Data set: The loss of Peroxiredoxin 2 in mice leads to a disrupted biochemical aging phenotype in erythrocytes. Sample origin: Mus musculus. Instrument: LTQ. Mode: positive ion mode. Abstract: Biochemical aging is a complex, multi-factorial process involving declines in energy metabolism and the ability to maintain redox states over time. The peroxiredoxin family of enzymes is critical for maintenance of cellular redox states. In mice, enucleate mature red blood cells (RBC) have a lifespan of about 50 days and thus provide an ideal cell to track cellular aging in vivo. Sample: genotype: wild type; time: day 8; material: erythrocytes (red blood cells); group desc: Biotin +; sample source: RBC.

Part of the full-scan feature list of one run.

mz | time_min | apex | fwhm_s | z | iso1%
243.1 | 3.22 | 2.1e4 | 3 | - | -
520.3 | 3.23 | 5.6e4 | 2 | 1 | 21
460.2 | 3.23 | 1.4e4 | 2 | 1 | 47
534.2 | 3.24 | 3.3e4 | 2 | - | -
226.1 | 3.24 | 2.7e4 | 3 | - | -
411.0 | 3.24 | 2.5e4 | 11 | - | -
329.6 | 3.24 | 2.5e4 | 3 | - | -
441.1 | 3.24 | 1.1e4 | 5 | - | -
526.3 | 3.24 | 9.6e3 | 3 | - | -
361.1 | 3.26 | 5.3e4 | 2 | 1 | 27
420.0 | 3.26 | 1.1e4 | 3 | - | -
383.2 | 3.26 | 1.1e4 | 6 | - | -
190.1 | 3.26 | 2.5e4 | 48 | - | -
349.1 | 3.26 | 1.2e4 | 2 | 1 | 38
323.2 | 3.26 | 1.0e4 | 14 | - | -
295.2 | 3.27 | 2.4e4 | 2 | - | -
296.2 | 3.27 | 2.1e4 | 2 | - | -
383.4 | 3.27 | 9.9e3 | 3 | - | -
411.5 | 3.28 | 2.7e4 | 18 | - | -
222.1 | 3.28 | 1.7e4 | 21 | - | -
426.0 | 3.29 | 1.8e4 | 7 | - | -
810.9 | 3.31 | 9.9e3 | 7 | - | -
564.3 | 3.33 | 4.1e4 | 2 | 1 | 33
578.2 | 3.34 | 1.9e4 | 2 | 1 | 35
504.3 | 3.34 | 1.1e4 | 2 | 1 | 21
119.1 | 3.35 | 2.5e4 | 59 | - | -
167.0 | 3.36 | 6.0e4 | 48 | - | -
336.3 | 3.36 | 1.1e4 | 12 | - | -
278.3 | 3.38 | 2.4e4 | 7 | - | -
216.1 | 3.38 | 2.1e4 | 21 | - | -
256.1 | 3.39 | 1.7e4 | 16 | - | -
144.1 | 3.39 | 1.5e4 | 35 | - | -
276.0 | 3.39 | 1.3e4 | 2 | - | -
303.2 | 3.39 | 1.0e4 | 8 | - | -
229.1 | 3.39 | 7.9e4 | 2 | - | -
104.2 | 3.39 | 7.2e4 | 2 | - | -
174.1 | 3.39 | 5.5e4 | 36 | - | -
245.1 | 3.39 | 4.8e4 | 2 | - | -
273.1 | 3.39 | 4.8e4 | 2 | - | -
233.3 | 3.39 | 3.7e4 | 5 | - | -
